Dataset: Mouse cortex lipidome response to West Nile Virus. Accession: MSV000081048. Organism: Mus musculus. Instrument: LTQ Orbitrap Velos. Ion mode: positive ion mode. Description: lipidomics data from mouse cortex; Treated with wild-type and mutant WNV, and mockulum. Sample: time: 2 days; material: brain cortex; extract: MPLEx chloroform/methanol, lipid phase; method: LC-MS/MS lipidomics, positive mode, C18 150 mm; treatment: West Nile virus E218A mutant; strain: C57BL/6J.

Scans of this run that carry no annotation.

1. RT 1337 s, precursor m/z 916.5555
ProductMz | 637.306 | 581.240 | 527.197 | 525.181 | 469.116 | 393.084 | 337.023 | 308.038 | 184.073 | 147.116
Intensity | 70 | 999 | 24 | 464 | 121 | 310 | 172 | 24 | 54 | 38

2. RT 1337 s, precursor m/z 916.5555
ProductMz | 898.601 | 862.708 | 855.191 | 831.127 | 776.512 | 731.663 | 638.249 | 637.404 | 482.468 | 453.383
Intensity | 184 | 171 | 116 | 49 | 78 | 109 | 149 | 999 | 104 | 33

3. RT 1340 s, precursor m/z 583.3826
ProductMz | 527.185 | 526.182 | 471.122 | 470.120 | 395.091 | 394.088 | 393.085 | 339.027 | 338.026 | 337.023
Intensity | 999 | 307 | 329 | 180 | 469 | 452 | 227 | 402 | 441 | 369

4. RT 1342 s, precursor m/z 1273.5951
ProductMz | 637.384 | 581.902 | 581.256 | 525.203
Intensity | 999 | 18 | 335 | 129

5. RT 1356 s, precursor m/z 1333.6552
ProductMz | 1296.740 | 1246.595 | 1221.864 | 1214.234 | 1190.163 | 983.621 | 960.513 | 874.632
Intensity | 340 | 999 | 152 | 503 | 310 | 555 | 231 | 944

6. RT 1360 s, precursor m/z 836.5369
ProductMz | 836.532 | 818.599 | 800.547 | 793.578 | 777.413 | 749.543 | 738.647 | 716.086 | 713.421 | 651.571
Intensity | 999 | 822 | 187 | 358 | 302 | 507 | 244 | 153 | 172 | 983

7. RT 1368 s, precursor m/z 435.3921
ProductMz | 435.394 | 418.378 | 417.386 | 400.392 | 324.876 | 322.953 | 320.908 | 171.079 | 154.058 | 109.102
Intensity | 38 | 756 | 55 | 29 | 13 | 55 | 12 | 999 | 398 | 11

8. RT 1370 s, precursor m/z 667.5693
ProductMz | 650.365 | 649.337 | 639.710 | 597.295 | 569.560 | 548.448 | 502.026 | 419.388 | 365.231 | 360.871
Intensity | 458 | 999 | 358 | 342 | 365 | 271 | 426 | 395 | 604 | 350

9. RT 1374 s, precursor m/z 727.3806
ProductMz | 727.371 | 669.329 | 613.267 | 557.204 | 543.363 | 369.181 | 313.119 | 184.072 | 117.090 | 104.107
Intensity | 106 | 999 | 817 | 214 | 50 | 436 | 52 | 386 | 51 | 45

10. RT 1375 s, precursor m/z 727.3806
ProductMz | 709.662 | 708.577 | 669.379 | 668.426 | 667.239 | 629.515 | 628.606 | 603.681 | 586.581 | 585.366
Intensity | 52 | 32 | 999 | 47 | 104 | 74 | 102 | 24 | 80 | 41

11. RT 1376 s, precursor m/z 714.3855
ProductMz | 669.330 | 613.267 | 557.205 | 369.181 | 339.171 | 313.119 | 283.263 | 283.109 | 245.093 | 181.026
Intensity | 992 | 999 | 318 | 540 | 21 | 112 | 21 | 45 | 28 | 41

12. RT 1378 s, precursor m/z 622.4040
ProductMz | 613.272 | 579.371 | 566.108 | 525.445 | 510.400 | 340.005 | 320.157 | 252.266 | 237.275 | 184.035
Intensity | 255 | 126 | 239 | 200 | 297 | 921 | 160 | 146 | 308 | 999

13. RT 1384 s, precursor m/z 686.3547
ProductMz | 668.580 | 643.816 | 642.522 | 612.373 | 604.149 | 588.562 | 562.514 | 546.589 | 545.520 | 448.165
Intensity | 999 | 237 | 268 | 334 | 248 | 297 | 239 | 327 | 269 | 296

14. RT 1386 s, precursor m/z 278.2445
ProductMz | 261.307 | 196.030 | 177.057 | 156.149 | 149.162 | 124.106 | 98.070
Intensity | 999 | 226 | 205 | 57 | 47 | 455 | 101

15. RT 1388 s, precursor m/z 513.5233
ProductMz | 495.461 | 453.289 | 447.517 | 440.273 | 425.187 | 267.215 | 258.201 | 257.247 | 256.260
Intensity | 39 | 37 | 12 | 17 | 10 | 14 | 644 | 999 | 573

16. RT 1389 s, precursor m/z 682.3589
ProductMz | 665.462 | 663.583 | 654.380 | 637.397 | 584.521 | 541.365 | 532.298 | 513.596 | 502.609 | 341.256
Intensity | 846 | 840 | 702 | 862 | 968 | 497 | 416 | 742 | 478 | 999

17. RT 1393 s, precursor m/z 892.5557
ProductMz | 833.453 | 709.462 | 637.296 | 636.290 | 581.240 | 525.179 | 393.085 | 257.266 | 256.262 | 184.073
Intensity | 84 | 436 | 492 | 223 | 798 | 220 | 74 | 202 | 499 | 999

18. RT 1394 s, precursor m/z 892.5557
ProductMz | 875.566 | 874.667 | 856.590 | 849.693 | 833.590 | 805.402 | 769.545 | 751.636 | 637.383 | 636.533
Intensity | 57 | 425 | 89 | 57 | 519 | 67 | 56 | 61 | 999 | 103

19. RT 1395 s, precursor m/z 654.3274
ProductMz | 638.378 | 637.308 | 636.503 | 632.476 | 626.080 | 598.259 | 597.377 | 567.334 | 398.257 | 341.400
Intensity | 161 | 999 | 356 | 210 | 129 | 153 | 181 | 296 | 224 | 367

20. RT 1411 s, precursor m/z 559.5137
ProductMz | 551.536 | 550.439 | 542.452 | 541.442 | 513.940 | 461.331 | 419.346 | 418.437 | 415.331 | 387.343
Intensity | 73 | 379 | 194 | 999 | 59 | 238 | 47 | 507 | 62 | 56

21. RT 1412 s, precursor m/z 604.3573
ProductMz | 586.444 | 585.473 | 520.340 | 463.339 | 434.467 | 366.165 | 319.723 | 265.285 | 247.256 | 153.113
Intensity | 38 | 19 | 12 | 999 | 12 | 13 | 20 | 59 | 13 | 13

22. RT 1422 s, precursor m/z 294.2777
ProductMz | 277.202 | 276.167 | 265.243 | 263.229 | 259.248 | 245.280 | 210.262 | 196.218 | 182.166 | 170.215
Intensity | 905 | 321 | 999 | 198 | 567 | 134 | 148 | 266 | 223 | 142

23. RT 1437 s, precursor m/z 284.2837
ProductMz | 267.197 | 266.208 | 265.241 | 249.191 | 248.177 | 247.228 | 214.204 | 185.208 | 171.110 | 157.112
Intensity | 999 | 691 | 38 | 526 | 417 | 62 | 35 | 38 | 33 | 29

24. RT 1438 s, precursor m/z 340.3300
ProductMz | 322.265 | 285.331 | 267.268 | 249.264 | 123.105 | 111.087 | 109.136 | 97.082 | 95.057 | 85.026
Intensity | 219 | 830 | 999 | 257 | 315 | 655 | 302 | 400 | 563 | 294

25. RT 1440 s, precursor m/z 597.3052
ProductMz | 481.661 | 455.134 | 433.035 | 342.307 | 341.304 | 318.234 | 317.230 | 316.223 | 219.176 | 111.099
Intensity | 43 | 374 | 44 | 999 | 427 | 111 | 219 | 132 | 39 | 38

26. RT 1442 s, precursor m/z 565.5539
ProductMz | 548.498 | 425.479 | 284.243 | 283.233 | 282.225 | 267.327 | 266.306 | 265.293 | 247.241
Intensity | 15 | 19 | 494 | 999 | 573 | 14 | 28 | 15 | 13

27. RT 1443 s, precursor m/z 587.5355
ProductMz | 570.332 | 569.352 | 542.314 | 527.424 | 489.406 | 447.314 | 396.274 | 395.428 | 342.258 | 341.306
Intensity | 341 | 999 | 481 | 254 | 311 | 226 | 516 | 235 | 409 | 231

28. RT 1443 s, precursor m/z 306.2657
ProductMz | 306.266 | 214.766 | 191.234
Intensity | 999 | 13 | 15

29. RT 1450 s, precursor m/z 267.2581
ProductMz | 250.255 | 249.308 | 192.201 | 179.046 | 178.146 | 153.061 | 140.185 | 139.168 | 138.159 | 124.096
Intensity | 78 | 999 | 59 | 82 | 66 | 63 | 56 | 62 | 54 | 108

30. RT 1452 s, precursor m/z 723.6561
ProductMz | 706.521 | 705.396 | 667.555 | 665.395 | 653.557 | 626.521 | 625.499 | 582.495 | 517.307 | 442.341
Intensity | 126 | 360 | 71 | 57 | 91 | 59 | 736 | 999 | 55 | 59

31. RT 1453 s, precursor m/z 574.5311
ProductMz | 562.354 | 556.532 | 541.212 | 538.929 | 531.938 | 530.840 | 434.955 | 434.076 | 364.227 | 335.380
Intensity | 34 | 114 | 29 | 22 | 22 | 37 | 94 | 999 | 21 | 21

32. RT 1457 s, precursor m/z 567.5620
ProductMz | 549.476 | 523.377 | 495.392 | 479.423 | 469.323 | 426.511 | 424.355 | 423.460 | 341.208 | 282.273
Intensity | 743 | 252 | 435 | 223 | 168 | 999 | 179 | 180 | 275 | 457

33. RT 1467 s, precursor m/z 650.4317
ProductMz | 633.375 | 632.436 | 621.447 | 620.457 | 552.526 | 524.496 | 509.267 | 340.089 | 322.259 | 309.037
Intensity | 513 | 328 | 274 | 664 | 326 | 999 | 291 | 391 | 300 | 318

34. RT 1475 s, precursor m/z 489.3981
ProductMz | 471.464 | 457.414
Intensity | 999 | 959

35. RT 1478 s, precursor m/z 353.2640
ProductMz | 318.307 | 310.387 | 281.233 | 263.287 | 247.082 | 208.998 | 171.172 | 164.947
Intensity | 503 | 999 | 692 | 682 | 478 | 374 | 276 | 362

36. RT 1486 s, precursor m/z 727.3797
ProductMz | 710.496 | 709.584 | 708.535 | 668.553 | 629.602 | 628.688 | 606.658 | 603.472 | 402.458 | 184.050
Intensity | 150 | 255 | 172 | 115 | 333 | 589 | 87 | 83 | 67 | 999

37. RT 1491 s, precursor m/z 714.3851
ProductMz | 696.516 | 695.580 | 678.578 | 671.516 | 669.395 | 655.486 | 615.626 | 613.368 | 594.212 | 251.901
Intensity | 160 | 50 | 52 | 104 | 999 | 37 | 47 | 200 | 80 | 34

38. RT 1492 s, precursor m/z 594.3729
ProductMz | 576.430 | 575.544 | 482.351 | 464.324 | 453.317 | 392.358 | 341.309 | 339.975 | 237.248 | 141.978
Intensity | 137 | 18 | 999 | 238 | 45 | 44 | 732 | 52 | 14 | 32

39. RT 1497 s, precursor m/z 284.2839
ProductMz | 267.220 | 266.235 | 249.205 | 248.209 | 247.208 | 227.236 | 199.193 | 171.100 | 164.192 | 150.180
Intensity | 999 | 611 | 509 | 302 | 45 | 28 | 28 | 33 | 27 | 28

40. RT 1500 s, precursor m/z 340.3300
ProductMz | 331.088 | 324.986 | 322.309 | 137.132 | 128.953 | 117.053 | 111.117 | 109.101 | 107.086 | 95.085
Intensity | 333 | 585 | 718 | 401 | 999 | 400 | 403 | 600 | 316 | 619

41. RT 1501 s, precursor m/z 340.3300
ProductMz | 323.227 | 312.331 | 298.274 | 276.059 | 268.039 | 256.174 | 221.100 | 214.148 | 192.181 | 186.078
Intensity | 999 | 719 | 340 | 214 | 840 | 409 | 863 | 404 | 447 | 235

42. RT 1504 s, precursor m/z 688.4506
ProductMz | 670.320 | 656.587 | 645.531 | 632.557 | 603.346 | 547.616 | 524.633 | 505.373 | 404.333 | 184.028
Intensity | 97 | 28 | 29 | 31 | 43 | 30 | 30 | 26 | 27 | 999

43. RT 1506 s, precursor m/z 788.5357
ProductMz | 759.143 | 729.378 | 668.535 | 279.260 | 227.200 | 184.073 | 177.111 | 133.085 | 111.043 | 95.049
Intensity | 18 | 27 | 16 | 17 | 558 | 999 | 31 | 150 | 17 | 17

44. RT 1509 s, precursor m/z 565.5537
ProductMz | 548.426 | 547.416 | 393.249 | 392.387 | 284.274 | 283.244 | 282.259 | 266.330 | 248.219 | 247.213
Intensity | 30 | 26 | 45 | 21 | 573 | 999 | 513 | 37 | 24 | 20

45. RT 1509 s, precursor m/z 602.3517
ProductMz | 602.360 | 584.514 | 392.233 | 384.192 | 346.258 | 241.067 | 219.132 | 165.949
Intensity | 999 | 6 | 13 | 449 | 6 | 22 | 22 | 122

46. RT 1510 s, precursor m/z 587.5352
ProductMz | 578.778 | 570.535 | 569.375 | 545.273 | 531.363 | 527.397 | 499.396 | 489.503 | 447.380 | 392.301
Intensity | 501 | 999 | 653 | 475 | 573 | 492 | 433 | 907 | 384 | 574

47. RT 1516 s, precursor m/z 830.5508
ProductMz | 813.412 | 812.562 | 794.555 | 743.373 | 689.460 | 673.603 | 672.530 | 644.511 | 496.400 | 183.969
Intensity | 54 | 999 | 366 | 19 | 28 | 23 | 124 | 24 | 33 | 246

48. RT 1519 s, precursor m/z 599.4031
ProductMz | 559.461 | 396.305 | 344.199 | 331.025 | 221.180 | 220.177 | 219.173 | 163.110 | 128.954 | 106.870
Intensity | 37 | 39 | 118 | 36 | 430 | 985 | 999 | 63 | 43 | 39

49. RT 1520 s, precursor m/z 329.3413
ProductMz | 282.731 | 255.989 | 255.118 | 187.110 | 185.209 | 184.204 | 176.988 | 174.992 | 99.121 | 98.984
Intensity | 37 | 43 | 64 | 44 | 99 | 55 | 96 | 104 | 40 | 999

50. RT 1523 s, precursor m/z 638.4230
ProductMz | 582.243 | 581.239 | 526.181 | 525.177 | 394.088 | 393.084 | 372.118 | 337.022 | 298.082 | 194.021
Intensity | 999 | 143 | 308 | 119 | 66 | 84 | 177 | 57 | 106 | 118

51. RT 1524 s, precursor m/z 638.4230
ProductMz | 620.450 | 583.393 | 582.420 | 581.795 | 558.596 | 540.405 | 514.890 | 372.180 | 298.157 | 218.026
Intensity | 99 | 39 | 999 | 358 | 49 | 46 | 33 | 111 | 64 | 34

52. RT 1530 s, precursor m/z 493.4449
ProductMz | 475.428 | 461.444 | 448.405 | 435.483 | 433.349 | 422.282 | 421.434 | 265.240 | 207.185 | 141.117
Intensity | 189 | 17 | 43 | 999 | 28 | 18 | 89 | 35 | 20 | 25

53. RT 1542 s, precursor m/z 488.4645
ProductMz | 479.804 | 472.318 | 471.308 | 470.355 | 446.291 | 445.282 | 443.350 | 428.303 | 427.254 | 249.124
Intensity | 21 | 35 | 79 | 48 | 46 | 999 | 20 | 24 | 85 | 23

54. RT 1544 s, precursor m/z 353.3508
ProductMz | 335.227 | 325.359 | 317.326 | 307.350 | 297.116 | 293.249 | 283.314 | 281.170 | 191.173 | 137.142
Intensity | 999 | 139 | 312 | 159 | 151 | 162 | 582 | 281 | 173 | 136

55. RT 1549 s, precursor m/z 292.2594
ProductMz | 275.977 | 275.230 | 274.223 | 257.132 | 248.247 | 246.230 | 234.224 | 181.132 | 166.178 | 141.168
Intensity | 131 | 999 | 647 | 247 | 117 | 105 | 94 | 70 | 59 | 65

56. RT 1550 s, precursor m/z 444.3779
ProductMz | 427.398 | 426.371 | 400.375 | 399.277 | 385.281 | 384.183 | 381.420 | 311.267 | 255.184 | 177.115
Intensity | 678 | 370 | 219 | 999 | 127 | 198 | 779 | 116 | 121 | 90

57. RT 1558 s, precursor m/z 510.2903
ProductMz | 510.290 | 467.248 | 449.238 | 185.989 | 167.979 | 124.937
Intensity | 120 | 45 | 999 | 31 | 518 | 71

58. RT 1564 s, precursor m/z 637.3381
ProductMz | 637.341 | 581.279 | 525.218 | 469.155 | 353.187 | 297.124 | 241.062 | 239.083 | 229.098 | 165.031
Intensity | 886 | 978 | 273 | 23 | 999 | 131 | 77 | 24 | 27 | 154

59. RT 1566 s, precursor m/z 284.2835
ProductMz | 284.287 | 267.232 | 266.211 | 265.329 | 249.236 | 248.207 | 247.232 | 185.179 | 164.176 | 150.079
Intensity | 261 | 925 | 999 | 37 | 468 | 553 | 75 | 36 | 36 | 46

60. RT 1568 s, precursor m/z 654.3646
ProductMz | 636.736 | 611.312 | 599.238 | 593.082 | 567.368 | 555.486 | 511.457 | 484.386 | 234.233 | 184.018
Intensity | 669 | 835 | 632 | 535 | 999 | 537 | 574 | 691 | 517 | 629
